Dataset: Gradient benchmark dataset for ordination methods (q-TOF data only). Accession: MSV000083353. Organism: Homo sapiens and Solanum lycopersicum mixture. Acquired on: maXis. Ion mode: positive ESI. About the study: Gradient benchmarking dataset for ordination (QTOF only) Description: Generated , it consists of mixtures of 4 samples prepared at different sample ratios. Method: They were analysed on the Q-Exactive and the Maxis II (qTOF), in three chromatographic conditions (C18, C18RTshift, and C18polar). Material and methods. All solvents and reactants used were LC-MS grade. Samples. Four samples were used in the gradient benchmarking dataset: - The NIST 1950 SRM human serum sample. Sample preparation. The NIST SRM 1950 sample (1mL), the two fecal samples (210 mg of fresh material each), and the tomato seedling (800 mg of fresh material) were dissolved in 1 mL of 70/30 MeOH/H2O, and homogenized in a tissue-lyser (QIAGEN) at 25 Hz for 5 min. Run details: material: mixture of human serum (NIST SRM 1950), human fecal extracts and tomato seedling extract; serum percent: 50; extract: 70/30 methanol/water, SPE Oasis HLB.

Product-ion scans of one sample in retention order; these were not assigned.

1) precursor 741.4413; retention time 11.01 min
peak_list = [(183.0711,4),(184.0728,24),(187.0356,3),(277.1810,8),(306.2764,16),(307.2190,6),(307.2866,6),(308.2933,3),(337.2785,4),(338.2705,6),(409.1812,4),(491.2606,56),(492.2676,8),(613.4528,4),(629.3522,3),(629.4333,15),(630.4068,4),(630.4332,4),(741.4520,100)]

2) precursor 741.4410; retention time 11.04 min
peak_list = [(105.0742,4),(121.0979,7),(145.0491,4),(149.1315,4),(184.0732,19),(243.0832,5),(306.2809,17),(307.2285,15),(337.2772,9),(469.2949,7),(491.1700,5),(491.2610,100),(492.2589,33),(613.4279,5),(629.4365,15),(630.4336,7)]

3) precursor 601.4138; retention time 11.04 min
peak_list = [(105.0693,13),(119.0840,12),(121.0991,9),(135.1184,12),(137.0921,14),(145.1014,27),(147.0800,10),(147.1154,10),(151.0742,16),(157.1002,16),(159.1151,20),(161.0940,12),(161.1313,17),(163.1103,23),(165.0908,55),(171.1156,19),(173.1342,9),(181.1209,17),(183.1174,17),(185.1339,13),(189.1268,14),(203.1426,37),(204.1461,9),(209.1344,9),(211.1491,14),(221.1533,100),(222.1563,20),(234.1595,10),(287.1986,18),(299.2046,13),(313.2189,9),(340.2361,22),(352.2378,10),(440.2899,14),(599.4051,9),(601.4170,9)]

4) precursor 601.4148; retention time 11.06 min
peak_list = [(119.0825,8),(121.1012,9),(123.0804,8),(133.0993,14),(137.0937,7),(143.0858,7),(145.1012,14),(147.0824,12),(151.0742,15),(157.1003,17),(159.1162,16),(160.0861,11),(161.0991,10),(161.1310,10),(163.1103,11),(165.0894,57),(169.0991,9),(171.1198,12),(181.1195,13),(183.1244,7),(187.1458,7),(189.1264,10),(197.1304,11),(203.1440,27),(204.1486,11),(207.1373,10),(221.1521,100),(223.1541,9),(233.1502,9),(247.1689,14),(274.1866,7),(286.1870,10),(287.1993,9),(299.1992,15),(340.2408,11),(365.2475,11)]

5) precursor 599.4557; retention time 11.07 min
peak_list = [(93.0692,10),(109.1004,11),(119.0820,20),(121.1009,12),(123.0803,11),(133.1017,10),(143.0844,25),(145.1004,17),(147.0810,12),(151.0751,17),(153.1263,10),(157.0973,19),(159.1163,14),(160.0894,21),(161.1318,10),(165.0910,43),(166.0917,11),(171.1183,12),(181.1200,20),(187.1104,10),(189.1243,13),(193.1228,10),(195.1380,14),(197.1286,16),(203.1445,22),(207.1366,13),(221.1535,100),(222.1563,26),(223.1503,16),(249.1631,10),(274.1936,10),(287.1977,13),(299.2018,19),(313.2172,16),(340.2444,10),(440.2935,13)]

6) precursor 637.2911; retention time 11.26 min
peak_list = [(473.2268,11),(475.2180,4),(485.2297,5),(503.2460,9),(513.2192,4),(531.2425,5),(532.2361,5),(549.2898,9),(559.1922,4),(559.2688,100),(560.2736,41),(561.2724,6),(577.2800,5),(578.2893,7),(587.2669,32),(588.2682,11),(619.2923,71),(620.2944,23),(621.2900,6)]

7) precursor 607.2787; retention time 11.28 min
peak_list = [(119.0895,9),(165.0609,14),(177.0552,20),(177.1327,14),(199.1471,12),(459.2247,15),(460.2388,14),(461.2234,13),(461.2572,11),(473.2742,10),(495.4173,14),(519.2362,17),(547.2710,100),(548.2761,42),(549.2772,18)]

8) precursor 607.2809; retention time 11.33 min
peak_list = [(459.2172,7),(460.2245,11),(461.2327,12),(505.2236,6),(519.2402,5),(547.2697,100),(548.2740,34),(549.2769,7),(575.2652,6),(579.2963,5)]

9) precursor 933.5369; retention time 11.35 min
peak_list = [(97.0977,24),(147.1118,30),(179.1417,42),(277.2227,36),(278.2155,26),(284.8083,19),(305.9806,71),(306.9772,36),(309.2478,29),(313.2732,50),(327.1523,27),(335.2567,44),(347.0877,25),(351.2484,32),(404.2425,21),(589.4806,100),(590.4782,32),(607.2952,25),(629.2653,27),(630.2814,35),(651.0185,20),(655.3251,96),(656.3362,48),(681.3397,84),(682.3490,40),(771.4954,39),(772.5170,27)]

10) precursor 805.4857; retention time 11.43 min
peak_list = [(146.9784,6),(184.0723,100),(185.0753,5),(254.1201,4),(549.2621,7)]

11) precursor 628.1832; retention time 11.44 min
peak_list = [(167.0535,12),(223.0627,60),(224.0619,13),(225.0417,46),(226.0428,8),(227.0395,5),(239.0947,4),(266.9969,6),(281.0503,11),(285.0096,52),(286.0081,14),(287.0095,5),(299.0607,71),(300.0600,14),(301.0595,11),(303.0193,8),(355.0706,100),(356.0705,33),(357.0669,19),(358.0743,5),(359.0292,24),(360.0292,12),(361.0240,6),(371.1012,15),(372.1042,8),(373.0803,9),(429.0883,5)]

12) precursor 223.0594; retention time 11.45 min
peak_list = [(96.9332,18),(132.9586,16),(133.9575,11),(136.9836,9),(140.9092,9),(155.9765,25),(169.0375,19),(190.9995,38),(196.9699,11),(207.0328,52),(208.0346,12),(209.0123,100),(210.0052,9),(214.9841,9)]

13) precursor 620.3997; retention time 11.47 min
peak_list = [(269.9364,4),(289.9411,6),(290.9261,5),(291.9406,4),(331.9543,10),(351.9599,8),(353.9557,5),(393.9704,22),(395.9636,4),(413.9749,15),(415.9737,12),(455.9861,19),(457.9832,5),(475.9937,23),(477.9892,39),(478.9930,4),(540.0067,100),(541.0078,10),(558.0154,34)]

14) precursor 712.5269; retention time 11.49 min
peak_list = [(105.0689,7),(108.0826,5),(131.0851,5),(135.1175,7),(137.0591,6),(217.1887,5),(231.1682,4),(231.2130,12),(232.2157,7),(237.2164,5),(243.2127,6),(248.2350,11),(260.2365,100),(261.2415,39),(262.2473,6),(278.2439,13),(279.2500,4),(502.4622,6),(514.4565,11),(516.4767,7),(532.4653,14),(533.4727,4),(694.5196,4)]

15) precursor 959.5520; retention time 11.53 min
peak_list = [(109.1017,21),(184.0680,36),(335.2591,25),(519.2652,22),(520.3009,25),(681.2513,35),(681.3428,100),(682.3483,93),(797.5117,43)]

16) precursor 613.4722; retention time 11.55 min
peak_list = [(93.0667,17),(95.0828,32),(107.0851,34),(109.0997,38),(121.0982,34),(123.1146,27),(131.0849,18),(133.0989,40),(135.1165,37),(137.1296,24),(145.1004,22),(147.1152,52),(149.1318,38),(159.1160,29),(161.1317,33),(163.1466,28),(171.1177,21),(173.1309,33),(175.1486,24),(187.1490,33),(189.1627,18),(191.1803,16),(201.1635,23),(203.1804,19),(241.1922,25),(259.2061,68),(261.2198,100),(262.2237,20),(333.2436,27),(335.2572,100),(336.2607,21),(337.2719,66),(539.4417,19),(543.3975,20),(595.4702,52),(596.4721,23)]

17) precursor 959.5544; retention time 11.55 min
peak_list = [(335.2635,10),(336.2622,6),(347.0989,5),(519.2977,6),(681.3454,100),(682.3499,39),(683.3487,6),(797.5175,13),(798.5221,6)]

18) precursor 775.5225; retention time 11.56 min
peak_list = [(107.0845,4),(109.0988,9),(119.0827,5),(121.1008,8),(131.0847,8),(133.1007,5),(135.1160,5),(137.1306,4),(145.1013,7),(147.1155,9),(149.1316,11),(159.1142,6),(161.1302,9),(163.1494,5),(173.1301,9),(184.0720,9),(185.1321,6),(187.1474,5),(199.1464,5),(243.2102,6),(257.1856,5),(259.2061,14),(261.2196,21),(262.2276,5),(315.2373,4),(327.2315,4),(333.2430,9),(335.2566,100),(336.2596,30),(337.2714,14),(369.2408,6),(387.2578,6),(405.2603,6),(595.4662,7),(613.4789,16),(614.4907,7)]

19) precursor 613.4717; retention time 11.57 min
peak_list = [(93.0683,16),(95.0840,25),(107.0840,25),(109.0997,38),(119.0847,19),(121.0998,39),(123.1148,21),(131.0840,23),(133.0996,38),(135.1149,32),(145.0993,30),(147.1165,42),(149.1312,35),(159.1158,38),(161.1317,28),(163.1467,17),(171.1171,13),(173.1315,40),(175.1470,21),(187.1482,29),(189.1625,14),(201.1636,16),(217.1927,13),(241.1921,19),(259.2044,45),(261.2211,66),(262.2229,17),(263.2360,14),(333.2412,24),(335.2581,100),(336.2616,22),(337.2726,44),(521.4342,25),(539.4460,20),(595.4724,50),(596.4769,18)]

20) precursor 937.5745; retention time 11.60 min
peak_list = [(135.1126,6),(145.1011,5),(147.1184,6),(149.1330,6),(163.0607,6),(173.1313,7),(187.1495,4),(243.2084,7),(259.2080,9),(261.2212,16),(262.2229,5),(277.2192,5),(333.2428,6),(335.2569,100),(336.2598,23),(337.2743,10),(369.2400,6),(405.2633,7),(479.2971,5),(497.3102,5),(595.4662,6),(613.4816,9),(614.4868,7),(757.5258,6)]

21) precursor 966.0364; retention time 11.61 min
peak_list = [(97.0290,10),(127.0373,15),(145.0444,8),(205.0159,10),(227.0473,8),(243.0473,8),(261.2192,14),(285.2016,7),(332.1505,11),(335.1501,32),(335.2581,100),(336.1519,15),(336.2605,27),(337.1449,15),(381.0335,11),(407.1833,7),(409.1865,13),(410.1995,15),(412.1795,8),(461.2921,9),(497.2608,8),(497.3097,34),(498.3084,12),(553.2330,10),(571.2335,9),(595.4685,11),(596.4734,10),(659.3623,27),(683.3322,10),(831.4584,36),(832.4524,15),(833.4592,26),(834.4401,14),(961.5779,16),(962.5820,72),(963.5975,22)]

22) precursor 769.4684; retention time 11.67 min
peak_list = [(104.1065,5),(184.0741,100),(185.0681,5),(237.1023,7),(277.2163,6),(490.2489,6),(519.2879,5),(659.5082,9),(767.4736,46)]

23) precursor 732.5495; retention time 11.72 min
peak_list = [(184.0728,100),(262.2533,13),(280.2633,15),(281.2704,5),(298.2720,11),(534.4880,8),(552.4986,25),(553.5006,12),(570.5058,7)]

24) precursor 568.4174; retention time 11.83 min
peak_list = [(105.0667,23),(107.0840,23),(109.0988,20),(119.0834,32),(121.0998,22),(131.0839,24),(132.0903,20),(133.1000,65),(135.1146,25),(143.0839,37),(144.0912,23),(145.0996,100),(147.1150,33),(157.1007,58),(158.1062,24),(159.1165,48),(161.1309,20),(169.1009,29),(171.1176,54),(173.1315,52),(175.1479,37),(183.1153,65),(185.1315,46),(186.1375,22),(187.1492,22),(191.1422,31),(195.1156,26),(197.1308,51),(198.1390,22),(199.1470,34),(209.1311,49),(210.1385,25),(211.1483,47),(223.1468,33),(225.1626,24),(338.2583,26)]

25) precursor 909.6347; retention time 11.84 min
peak_list = [(268.0088,7),(283.0187,5),(293.1431,5),(305.9799,27),(531.4175,6),(617.1899,6),(769.4720,11),(909.6459,100)]

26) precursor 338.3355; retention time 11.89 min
peak_list = [(86.0575,21),(91.0534,19),(93.0674,38),(95.0844,70),(97.0640,34),(97.0995,34),(100.0733,53),(107.0815,42),(109.0969,47),(111.0799,59),(111.1167,39),(114.0898,46),(114.1260,20),(121.1000,75),(125.0944,37),(128.1043,29),(135.1164,100),(139.1103,38),(149.1315,55),(153.1257,19),(163.1472,32),(167.1425,18),(170.1527,15),(177.1640,24),(191.1789,21),(195.1752,15),(198.1852,18),(219.2075,14),(233.2245,14),(247.2417,17),(254.2868,20),(296.3309,35),(303.3065,45),(320.3364,15),(321.3186,30),(322.3161,14)]

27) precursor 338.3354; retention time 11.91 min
peak_list = [(81.0672,12),(93.0676,38),(95.0834,61),(97.0632,44),(97.0993,58),(98.1031,13),(100.0743,59),(100.1109,15),(107.0835,81),(109.1005,47),(111.0798,62),(111.1147,34),(114.0902,64),(121.0998,89),(123.1159,21),(125.0946,31),(128.1059,22),(135.1158,100),(136.1178,12),(137.1295,15),(139.1100,40),(142.1219,17),(149.1320,61),(153.1254,18),(156.1358,12),(163.1479,26),(167.1435,19),(177.1623,16),(181.1582,18),(184.1695,14),(191.1810,14),(205.1920,22),(296.3293,30),(303.3051,31),(321.3139,32),(338.3395,61)]

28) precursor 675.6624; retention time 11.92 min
peak_list = [(95.0832,6),(97.1004,9),(107.0863,4),(109.1008,5),(111.0809,5),(111.1144,9),(114.0903,8),(121.0989,8),(123.1181,5),(128.1059,9),(135.1148,7),(137.1293,5),(142.1237,11),(149.1306,7),(153.1259,10),(163.1497,6),(170.1520,6),(181.1620,4),(184.0724,53),(184.1677,7),(185.0787,4),(191.1766,5),(198.1834,6),(207.2106,4),(212.2001,6),(219.2066,5),(240.2289,5),(254.2437,5),(268.2602,6),(303.3034,22),(304.3097,7),(321.3151,45),(322.3173,7),(338.3416,100),(339.3433,30)]

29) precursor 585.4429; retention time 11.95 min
peak_list = [(95.0853,37),(105.0688,37),(107.0825,45),(109.1003,56),(119.0838,40),(121.0997,71),(133.0999,75),(135.1160,89),(145.0989,69),(147.1158,57),(149.1325,48),(157.1004,42),(159.1158,62),(161.1323,75),(163.1468,44),(171.1154,50),(173.1317,74),(175.1471,44),(185.1320,34),(187.1483,48),(189.1649,37),(199.1457,37),(213.1623,64),(215.1800,81),(231.1781,56),(233.1889,74),(259.2035,51),(261.2195,75),(307.2251,84),(309.2410,33),(335.2595,100),(493.4034,42),(511.4137,36),(558.0251,48),(567.4373,88),(568.4369,49)]

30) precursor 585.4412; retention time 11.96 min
peak_list = [(95.0848,38),(107.0835,28),(109.1000,48),(119.0833,30),(121.1009,57),(131.0848,29),(133.0996,76),(135.1159,63),(145.0999,52),(147.1164,73),(149.1310,43),(159.1159,57),(161.1324,39),(171.1155,24),(173.1329,43),(175.1472,41),(185.1321,28),(187.1479,45),(189.1626,28),(201.1628,26),(203.1798,30),(213.1634,30),(215.1787,57),(231.1740,42),(233.1891,36),(241.1924,23),(261.2208,53),(307.2262,100),(309.2438,36),(333.2423,23),(335.2583,74),(337.2694,29),(493.4039,37),(511.4137,26),(567.4401,63),(568.4464,29)]
